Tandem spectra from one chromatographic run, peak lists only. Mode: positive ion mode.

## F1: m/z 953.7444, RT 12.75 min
{"ms2": [[193.056,5],[200.953,7],[226.951,11],[297.296,10],[329.321,6],[953.742,100]]}

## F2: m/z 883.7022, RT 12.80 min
{"ms2": [[200.953,6],[226.951,5],[783.690,4],[881.705,35],[883.701,100]]}

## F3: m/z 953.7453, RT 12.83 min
{"ms2": [[158.965,4],[200.954,5],[297.297,3],[311.310,3],[411.187,4],[951.726,3],[953.744,100]]}

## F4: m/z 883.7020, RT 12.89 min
{"ms2": [[200.952,6],[226.955,3],[301.213,2],[411.186,4],[881.706,35],[883.700,100]]}

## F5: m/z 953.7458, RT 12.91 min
{"ms2": [[158.968,2],[193.017,4],[200.953,4],[226.952,5],[237.079,4],[297.297,3],[298.300,3],[697.613,2],[953.744,100]]}

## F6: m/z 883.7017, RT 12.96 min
{"ms2": [[200.951,4],[226.951,2],[881.705,36],[883.700,100]]}

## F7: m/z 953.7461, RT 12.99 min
{"ms2": [[158.967,2],[200.955,2],[226.953,3],[297.298,4],[298.296,2],[311.315,4],[312.315,2],[378.917,2],[445.333,3],[519.314,3],[949.819,3],[950.829,2],[953.745,100]]}

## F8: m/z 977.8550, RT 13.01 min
{"ms2": [[200.956,4],[226.953,5],[938.862,5],[975.832,4],[977.854,100]]}

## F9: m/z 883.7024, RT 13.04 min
{"ms2": [[200.956,2],[226.950,3],[413.265,3],[773.673,2],[881.612,3],[881.706,41],[883.701,100]]}

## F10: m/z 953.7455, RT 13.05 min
{"ms2": [[158.965,3],[200.951,3],[226.952,5],[277.145,3],[297.298,4],[315.306,3],[413.264,2],[446.335,2],[529.428,2],[530.428,3],[548.442,2],[953.743,100]]}

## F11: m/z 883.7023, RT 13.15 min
{"ms2": [[158.967,2],[200.954,3],[226.951,3],[771.667,3],[881.704,47],[883.701,100]]}

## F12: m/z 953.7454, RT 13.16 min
{"ms2": [[174.954,1],[179.003,1],[193.019,1],[193.053,2],[200.953,2],[226.953,3],[237.081,2],[267.037,1],[277.146,2],[311.313,2],[315.310,2],[431.276,2],[697.619,2],[953.744,100]]}

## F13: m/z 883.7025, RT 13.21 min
{"ms2": [[158.965,3],[200.952,2],[519.386,2],[772.670,3],[783.688,3],[881.703,42],[883.701,100]]}

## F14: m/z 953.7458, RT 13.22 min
{"ms2": [[179.002,2],[200.952,2],[226.954,3],[237.079,2],[277.146,2],[297.296,4],[298.299,2],[311.316,1],[431.279,1],[445.334,1],[519.316,1],[529.432,1],[530.429,2],[547.435,2],[949.822,2],[950.818,2],[953.744,100]]}

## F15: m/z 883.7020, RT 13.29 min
{"ms2": [[158.967,2],[183.013,3],[226.954,3],[439.219,3],[481.205,3],[549.191,3],[881.703,48],[883.701,100]]}

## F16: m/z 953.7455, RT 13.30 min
{"ms2": [[179.003,2],[193.054,3],[200.952,5],[226.950,4],[237.080,4],[238.082,3],[297.296,5],[310.927,2],[311.311,4],[329.243,3],[439.218,5],[466.218,3],[529.431,3],[549.190,2],[677.486,2],[698.616,2],[953.744,100]]}

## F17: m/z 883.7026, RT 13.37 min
{"ms2": [[226.954,2],[771.671,2],[783.687,2],[881.705,49],[883.701,100]]}

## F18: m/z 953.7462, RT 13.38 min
{"ms2": [[158.967,2],[193.056,2],[200.955,3],[226.951,4],[237.080,2],[238.083,2],[267.037,1],[297.296,3],[298.300,2],[311.312,2],[445.338,1],[529.427,2],[547.439,1],[548.442,2],[953.743,100]]}

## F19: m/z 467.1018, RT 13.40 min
{"ms2": [[147.068,10],[190.943,7],[326.982,6],[329.243,6],[341.016,8],[342.018,20],[343.015,14],[465.231,21],[467.101,100]]}

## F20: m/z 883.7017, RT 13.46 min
{"ms2": [[158.966,2],[200.952,3],[226.952,3],[783.686,3],[881.705,48],[883.701,100]]}

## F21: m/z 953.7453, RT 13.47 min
{"ms2": [[158.967,1],[193.054,2],[200.953,2],[226.952,3],[237.080,4],[267.036,1],[297.297,3],[311.310,1],[312.316,1],[315.309,1],[446.333,1],[505.301,1],[529.426,2],[530.430,1],[531.423,1],[953.744,100]]}

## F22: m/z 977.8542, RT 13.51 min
{"ms2": [[158.965,5],[200.954,3],[226.951,7],[938.857,6],[939.863,5],[973.727,3],[974.710,3],[977.853,100]]}

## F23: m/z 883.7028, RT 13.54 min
{"ms2": [[158.966,2],[200.953,3],[226.952,2],[881.704,40],[883.700,100]]}

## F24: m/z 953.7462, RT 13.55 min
{"ms2": [[193.053,3],[200.952,4],[226.952,2],[237.080,5],[238.080,1],[239.081,2],[277.149,1],[278.148,1],[297.298,4],[298.300,2],[311.314,2],[445.338,1],[519.313,2],[529.428,2],[530.428,2],[697.624,1],[951.728,1],[953.744,100]]}

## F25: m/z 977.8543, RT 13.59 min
{"ms2": [[200.953,3],[226.953,5],[640.859,3],[937.858,4],[938.864,5],[939.866,4],[972.723,2],[977.852,100]]}

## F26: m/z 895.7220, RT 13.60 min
{"ms2": [[158.966,5],[200.953,4],[226.950,5],[352.917,4],[783.690,6],[784.690,15],[785.690,11],[786.692,5],[895.720,100]]}

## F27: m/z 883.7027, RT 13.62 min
{"ms2": [[200.952,2],[226.953,2],[783.692,2],[881.704,44],[883.701,100]]}

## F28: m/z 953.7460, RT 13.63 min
{"ms2": [[158.965,2],[163.062,2],[179.003,2],[193.055,2],[207.071,2],[226.951,2],[237.079,38],[238.080,7],[239.078,5],[281.050,2],[297.298,3],[298.299,2],[311.097,4],[445.335,3],[953.744,100]]}

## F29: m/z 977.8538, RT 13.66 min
{"ms2": [[200.953,3],[226.951,5],[937.859,4],[938.864,5],[939.865,3],[941.860,2],[973.718,3],[977.852,100]]}

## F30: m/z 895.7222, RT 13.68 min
{"ms2": [[158.966,8],[226.952,9],[352.921,6],[420.902,5],[783.689,18],[784.689,13],[785.690,12],[786.692,6],[895.720,100]]}

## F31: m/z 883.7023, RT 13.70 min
{"ms2": [[200.952,2],[226.953,3],[772.669,2],[881.703,47],[883.700,100]]}

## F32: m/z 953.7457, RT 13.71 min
{"ms2": [[158.967,3],[207.069,3],[226.951,2],[237.080,41],[238.080,11],[239.078,5],[281.053,2],[297.298,5],[311.098,3],[311.313,2],[953.744,100]]}

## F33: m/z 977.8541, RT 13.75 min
{"ms2": [[158.965,3],[179.003,2],[200.953,3],[226.953,4],[937.861,4],[938.857,6],[939.862,5],[977.853,100]]}

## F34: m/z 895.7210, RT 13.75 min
{"ms2": [[158.966,6],[200.953,9],[226.952,10],[352.917,5],[420.903,5],[783.688,14],[784.692,20],[785.694,15],[786.695,5],[895.718,100]]}

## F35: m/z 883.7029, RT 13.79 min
{"ms2": [[200.953,2],[226.953,2],[783.689,2],[881.705,40],[883.700,100]]}

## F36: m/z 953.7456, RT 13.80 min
{"ms2": [[158.964,1],[163.061,2],[179.003,2],[200.953,2],[207.070,2],[226.951,2],[237.080,19],[238.080,6],[239.077,2],[297.297,4],[298.300,2],[311.313,2],[315.307,2],[445.334,2],[529.429,2],[531.437,2],[951.729,1],[953.743,100]]}

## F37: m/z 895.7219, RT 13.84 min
{"ms2": [[158.964,5],[200.953,6],[226.951,9],[420.904,8],[783.685,12],[784.692,14],[785.688,9],[786.695,4],[895.720,100]]}

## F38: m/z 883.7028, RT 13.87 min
{"ms2": [[183.015,2],[200.952,2],[772.668,2],[783.687,2],[881.705,44],[883.702,100]]}

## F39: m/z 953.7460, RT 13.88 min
{"ms2": [[179.002,1],[193.055,1],[200.953,2],[209.052,1],[226.954,2],[237.080,8],[238.080,2],[297.299,4],[298.298,2],[311.312,1],[312.319,2],[315.307,1],[445.335,1],[529.430,2],[530.431,1],[698.618,1],[951.736,1],[953.745,100]]}

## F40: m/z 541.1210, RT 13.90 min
{"ms2": [[147.068,6],[148.070,2],[200.953,5],[207.033,2],[221.085,2],[265.021,2],[281.051,19],[282.051,9],[283.049,10],[284.049,2],[300.061,2],[326.965,3],[327.965,4],[328.962,3],[342.016,3],[416.037,3],[417.036,2],[541.119,100]]}

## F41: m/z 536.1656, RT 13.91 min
{"ms2": [[147.068,24],[207.033,8],[221.085,10],[223.064,4],[265.020,4],[281.051,100],[282.052,21],[283.049,11],[299.062,11],[326.966,17],[327.966,6],[341.017,13],[415.037,8]]}

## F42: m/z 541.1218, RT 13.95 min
{"ms2": [[147.068,5],[148.068,2],[149.065,2],[200.953,2],[207.033,2],[221.086,2],[281.051,19],[282.052,13],[283.049,11],[284.049,3],[299.062,2],[300.062,2],[326.966,4],[327.966,3],[328.963,4],[416.036,2],[417.033,2],[541.120,100]]}

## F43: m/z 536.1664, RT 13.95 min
{"ms2": [[147.068,22],[207.033,5],[221.086,11],[265.019,5],[281.051,100],[282.052,23],[283.049,15],[299.061,10],[326.966,20],[327.965,7],[341.017,10],[415.036,12],[416.037,5]]}

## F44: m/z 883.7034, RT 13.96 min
{"ms2": [[226.951,2],[772.669,2],[881.705,45],[883.702,100]]}

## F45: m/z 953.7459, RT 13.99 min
{"ms2": [[179.001,2],[193.053,1],[200.952,3],[226.952,2],[237.080,4],[267.035,1],[297.299,3],[298.298,2],[299.300,1],[311.313,2],[445.331,1],[446.339,1],[529.427,2],[530.432,1],[951.881,1],[953.744,100]]}

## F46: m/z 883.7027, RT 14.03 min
{"ms2": [[158.965,2],[226.952,2],[519.385,2],[772.668,2],[881.704,47],[883.701,100]]}

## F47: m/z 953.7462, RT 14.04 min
{"ms2": [[158.966,1],[179.001,1],[200.953,2],[237.079,5],[267.036,1],[297.299,3],[298.297,2],[311.313,2],[312.314,1],[315.306,1],[445.334,1],[447.331,1],[530.427,1],[531.428,1],[698.618,1],[715.630,2],[950.831,1],[953.745,100]]}

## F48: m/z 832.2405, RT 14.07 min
{"ms2": [[147.068,11],[207.033,14],[221.085,50],[222.086,10],[266.999,17],[281.051,60],[282.052,15],[283.049,8],[326.966,7],[341.017,22],[342.018,7],[355.069,100],[356.070,27],[357.067,13],[400.984,8],[415.035,19],[416.036,7],[429.088,8]]}

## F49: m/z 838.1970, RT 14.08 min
{"ms2": [[147.068,11],[207.033,9],[221.085,18],[222.085,8],[223.082,7],[266.999,8],[281.051,29],[282.052,15],[283.048,12],[341.016,12],[342.018,7],[343.016,6],[355.070,35],[356.070,27],[357.067,25],[358.067,8],[415.036,6],[838.195,100]]}

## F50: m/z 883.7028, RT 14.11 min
{"ms2": [[881.703,45],[883.701,100]]}

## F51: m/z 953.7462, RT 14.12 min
{"ms2": [[158.967,2],[179.001,2],[193.016,2],[193.053,1],[226.952,2],[237.079,5],[263.094,1],[277.148,1],[297.297,2],[298.301,2],[445.335,2],[447.337,1],[529.427,3],[530.430,2],[949.827,1],[950.820,1],[951.836,1],[953.744,100]]}

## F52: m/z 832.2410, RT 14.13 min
{"ms2": [[147.068,17],[207.033,14],[221.085,45],[222.086,8],[266.999,14],[281.051,58],[282.052,14],[283.048,12],[299.061,7],[341.017,27],[342.018,8],[343.014,5],[355.069,100],[356.070,29],[357.068,20],[400.984,7],[415.035,15],[429.088,9]]}

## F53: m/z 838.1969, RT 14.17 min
{"ms2": [[147.069,10],[207.033,10],[221.085,27],[222.086,11],[266.999,10],[281.051,33],[282.051,11],[283.049,13],[341.017,12],[342.017,9],[343.014,9],[355.069,50],[356.069,28],[357.067,19],[358.068,6],[415.035,9],[416.038,7],[838.195,100]]}

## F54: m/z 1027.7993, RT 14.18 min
{"ms2": [[158.964,6],[226.952,6],[237.081,6],[297.294,4],[1025.799,57],[1027.797,100]]}

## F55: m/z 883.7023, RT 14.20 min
{"ms2": [[519.386,3],[783.687,3],[881.705,47],[883.701,100]]}

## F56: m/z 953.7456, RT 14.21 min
{"ms2": [[158.965,1],[179.003,2],[181.002,1],[193.018,1],[193.052,1],[200.954,2],[226.952,2],[237.080,2],[297.297,2],[298.300,2],[311.312,2],[315.308,1],[445.331,1],[446.336,1],[530.425,1],[548.439,1],[949.818,1],[953.744,100]]}

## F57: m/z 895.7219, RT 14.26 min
{"ms2": [[200.953,5],[226.953,7],[783.688,11],[784.689,14],[785.690,12],[786.697,7],[895.719,100]]}

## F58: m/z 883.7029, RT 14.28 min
{"ms2": [[478.879,2],[783.692,2],[881.703,42],[883.700,100]]}

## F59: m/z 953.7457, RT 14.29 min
{"ms2": [[179.002,2],[193.054,2],[200.954,1],[226.952,2],[237.080,2],[263.097,1],[297.298,3],[298.300,2],[299.296,1],[311.312,3],[371.315,1],[381.393,1],[431.280,1],[445.333,2],[529.425,2],[530.431,1],[697.614,1],[953.743,100]]}

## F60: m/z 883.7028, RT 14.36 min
{"ms2": [[200.953,3],[783.686,4],[881.705,49],[883.702,100]]}

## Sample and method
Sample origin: Streptomyces
Instrument: Bruker maXis ESI Quadrupole TOF
Study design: Extracts of many Streptomyces strains, mostly insect-associated, were profiled by untargeted LC-MS metabolomics to compare chemical diversity. Each run is a different strain grown on agar, so the design is a strain survey without defined replicate groups.
Preparation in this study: Strains grown on YPM agar up to 14 days; agar cores extracted with MeOH, SPE (Evolute ABN), C18 UPLC with water/MeOH 0.1% formic acid gradient, Bruker maXis Q-TOF positive ESI, m/z 150-1550.
Extract: methanol, solid phase extraction
Material: agar culture extract
Medium: YPM agar
Tags: Streptomyces, Insect-associated
